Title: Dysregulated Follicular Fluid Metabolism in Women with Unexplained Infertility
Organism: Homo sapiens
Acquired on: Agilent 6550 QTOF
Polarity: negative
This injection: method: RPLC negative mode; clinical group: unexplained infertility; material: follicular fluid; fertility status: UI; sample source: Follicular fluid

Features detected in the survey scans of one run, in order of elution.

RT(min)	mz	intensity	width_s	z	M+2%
8.02	412.9868	1.7e3	71	-	-
8.02	581.0060	1.6e3	43	-	-
8.02	424.9866	1.5e3	146	-	-
8.02	458.9858	1.5e3	46	-	-
8.02	506.9888	1.4e3	18	-	-
8.02	316.9862	1.3e3	30	-	-
8.02	617.0011	1.3e3	15	-	-
8.02	262.9905	1.1e3	118	-	-
8.02	610.2856	9.3e2	25	-	-
8.02	695.0109	6.9e2	20	-	-
8.02	508.2200	5.2e2	15	-	-
8.06	434.9885	1.8e3	50	-	-
8.06	492.9917	1.8e3	112	-	-
8.06	454.9865	1.7e3	85	-	-
8.06	496.9928	1.5e3	87	-	-
8.06	420.9901	1.4e3	51	-	-
8.06	376.9779	1.4e3	13	-	-
8.06	330.9855	1.3e3	95	-	-
8.06	306.9911	1.2e3	10	-	-
8.06	364.9798	1.1e3	12	-	-
8.06	320.1954	7.7e2	12	-	-
8.06	116.9257	7.2e2	11	-	-
8.06	622.1820	7.0e2	10	-	-
8.11	569.0041	2.0e3	76	-	-
8.11	451.2516	1.8e3	30	-	-
8.11	466.9874	1.8e3	86	-	-
8.11	269.2062	1.7e3	57	-	-
8.11	504.9905	1.7e3	65	-	-
8.11	602.9973	1.6e3	98	-	-
8.11	542.9930	1.6e3	219	-	-
8.11	422.9923	1.6e3	89	-	-
8.11	286.9874	1.5e3	41	-	-
8.11	391.2798	1.4e3	29	-	-
8.11	282.9793	1.4e3	96	-	-
8.11	326.9828	1.2e3	106	-	-
8.11	651.0097	1.0e3	44	-	-
8.11	732.4427	8.6e2	16	-	-
8.16	468.9914	2.2e3	107	-	-
8.16	398.9889	2.2e3	42	-	-
8.16	554.9969	2.1e3	59	-	-
8.16	502.9888	2.1e3	74	-	-
8.16	514.9941	1.9e3	91	-	-
8.16	266.9811	1.8e3	22	-	-
8.16	536.9957	1.8e3	73	-	-
8.16	474.2535	1.8e3	33	-	-
8.16	490.9882	1.7e3	90	-	-
8.16	567.0004	1.7e3	48	-	-
8.16	442.9866	1.7e3	91	-	-
8.16	410.9854	1.7e3	108	-	-
8.16	615.0014	1.6e3	75	-	-
8.16	591.0008	1.5e3	104	-	-
8.16	574.9984	1.5e3	90	-	-
8.16	486.9883	1.5e3	145	-	-
8.16	329.1855	1.5e3	21	-	-
8.16	613.0018	1.4e3	89	-	-
8.16	352.9796	1.3e3	28	-	-
8.16	280.9841	1.3e3	52	-	-
8.16	618.1804	1.3e3	26	-	-
8.16	320.9855	1.1e3	47	-	-
8.16	384.9814	1.1e3	29	-	-
8.16	248.9841	9.5e2	29	-	-
8.16	249.1453	8.0e2	17	-	-
8.16	238.9945	7.8e2	16	-	-
8.16	183.0073	6.9e2	21	-	-
8.16	164.9938	6.3e2	13	-	-
8.18	524.9915	1.8e3	188	-	-
8.18	566.9931	1.8e3	62	-	-
8.18	440.9873	1.7e3	199	-	-
8.18	498.9936	1.7e3	94	-	-
8.18	484.9859	1.6e3	47	-	-
8.18	428.9859	1.5e3	123	-	-
8.18	378.9813	1.5e3	12	-	-
8.18	611.0080	1.4e3	32	-	-
8.18	352.9876	1.2e3	45	-	-
8.18	620.1766	1.2e3	23	-	-
8.18	663.0093	1.1e3	87	-	-
8.18	614.1630	1.1e3	14	-	-
8.18	661.0038	1.0e3	7	-	-
8.18	256.9841	9.8e2	62	-	-
8.18	333.2101	9.5e2	8	-	-
8.18	407.0481	9.4e2	16	-	-
8.18	511.2593	8.5e2	22	-	-
8.18	355.1948	8.4e2	63	-	-
8.19	488.9850	2.1e3	47	-	-
8.19	450.9866	1.9e3	94	-	-
8.19	472.9931	1.8e3	144	-	-
8.19	572.9920	1.8e3	52	-	-
8.19	597.0029	1.8e3	127	-	-
8.19	534.9965	1.7e3	132	-	-
8.19	546.9961	1.7e3	57	-	-
8.19	585.0027	1.7e3	43	-	-
8.19	601.0029	1.7e3	106	-	-
8.19	588.9937	1.6e3	75	-	-
8.19	512.9954	1.6e3	170	-	-
8.19	464.9942	1.6e3	78	-	-
8.19	629.0058	1.6e3	154	-	-
8.19	478.9901	1.6e3	158	-	-
8.19	460.9917	1.5e3	164	-	-
8.19	594.9994	1.4e3	87	-	-
8.19	314.9856	1.3e3	44	-	-
8.19	312.9895	1.3e3	74	-	-
8.19	302.9842	1.2e3	105	-	-
8.19	336.9816	1.2e3	21	-	-
8.19	298.9860	1.1e3	43	-	-
8.19	612.1661	1.1e3	25	-	-
8.19	146.9854	8.7e2	104	-	-
8.19	663.3528	8.5e2	20	-	-
8.19	140.9929	8.5e2	86	-	-
8.19	178.9888	8.0e2	17	-	-
8.19	162.9942	7.3e2	21	-	-
8.19	222.9896	6.4e2	52	-	-
8.23	480.9871	2.2e3	76	-	-
8.23	506.9944	2.1e3	25	-	-
8.23	595.0078	2.0e3	70	-	-
8.23	544.9958	2.0e3	57	-	-
8.23	580.9984	1.9e3	75	-	-
8.23	586.9996	1.9e3	96	-	-
8.23	516.9950	1.8e3	59	-	-
8.23	500.9860	1.8e3	47	-	-
8.23	508.9939	1.8e3	51	-	-
8.23	564.9926	1.7e3	155	-	-
8.23	476.9889	1.7e3	79	-	-
8.23	562.9952	1.7e3	159	-	-
8.23	510.9919	1.7e3	76	-	-
8.23	552.9891	1.6e3	16	-	-
8.23	570.9963	1.5e3	92	-	-
8.23	304.9840	1.5e3	35	-	-
8.23	620.9984	1.4e3	154	-	-
8.23	609.0087	1.4e3	35	-	-
8.23	348.9869	1.4e3	19	-	-
8.23	520.9917	1.4e3	135	-	-
8.23	394.9850	1.3e3	60	-	-
8.23	272.9858	9.7e2	18	-	-
8.23	196.9823	7.9e2	24	-	-
8.23	464.2538	6.8e2	21	-	-
8.30	436.9882	2.0e3	112	-	-
8.30	530.9940	1.9e3	65	-	-
8.30	456.9893	1.9e3	70	-	-
8.30	550.9955	1.9e3	55	-	-
8.30	560.9977	1.8e3	23	-	-
8.30	390.9825	1.8e3	86	-	-
8.30	275.1629	1.8e3	32	-	-
8.30	548.9919	1.8e3	201	-	-
8.30	584.9947	1.8e3	48	-	-
8.30	540.9919	1.7e3	83	-	-
8.30	647.0095	1.7e3	55	-	-
8.30	508.9868	1.5e3	27	-	-
8.30	943.5710	1.3e3	14	-	-
8.30	318.9857	1.3e3	38	-	-
8.30	659.0114	1.2e3	65	-	-
8.30	287.2187	1.1e3	28	-	-
8.30	362.9956	1.1e3	22	-	-
8.30	669.0011	1.1e3	54	-	-
8.30	288.9879	1.0e3	30	-	-
8.30	218.9850	8.9e2	40	-	-
8.30	226.9921	7.3e2	28	-	-
8.30	166.9889	7.2e2	12	-	-
8.37	527.2900	2.2e3	60	-	-
8.37	526.9903	1.9e3	46	-	-
8.37	605.0034	1.8e3	47	-	-
8.37	532.9933	1.8e3	110	-	-
8.37	619.0039	1.7e3	98	-	-
8.37	474.9891	1.7e3	95	-	-
8.37	452.9834	1.7e3	43	-	-
8.37	458.9911	1.6e3	18	-	-
8.37	556.9906	1.6e3	19	-	-
8.37	562.3094	1.5e3	20	-	-
8.37	608.9972	1.5e3	162	-	-
8.37	589.0017	1.5e3	41	-	-
8.37	192.9851	1.5e3	30	-	-
8.37	633.0044	1.5e3	69	-	-
8.37	538.9910	1.4e3	42	-	-
8.37	384.9871	1.4e3	65	-	-
8.37	230.9840	1.3e3	63	-	-
8.37	623.0003	1.3e3	90	-	-
8.37	569.2615	1.2e3	30	-	-
8.37	370.9859	1.2e3	20	-	-
8.37	330.9770	1.2e3	32	-	-
8.37	214.9920	1.0e3	69	-	-
8.37	246.9938	9.9e2	57	-	-
8.37	344.9857	9.9e2	47	-	-
8.37	190.9905	9.3e2	68	-	-
8.37	725.0250	7.0e2	33	-	-
8.42	487.3065	2.0e3	31	-	-
8.42	343.2199	1.9e3	35	-	-
8.42	604.9943	1.8e3	91	-	-
8.42	578.9990	1.8e3	64	-	-
8.42	606.9991	1.6e3	115	-	-
8.42	439.2412	1.5e3	27	-	-
8.42	993.5797	1.5e3	16	-	-
8.42	371.1146	1.5e3	22	-	-
8.42	495.2656	1.5e3	39	-	-
8.42	610.9970	1.5e3	158	-	-
8.42	372.9865	1.5e3	53	-	-
8.42	617.0062	1.4e3	33	-	-
8.42	643.0068	1.4e3	56	-	-
8.42	272.9924	1.3e3	30	-	-
8.42	639.0029	1.3e3	101	-	-
8.42	649.0104	1.2e3	31	-	-
8.42	661.0109	1.2e3	24	-	-
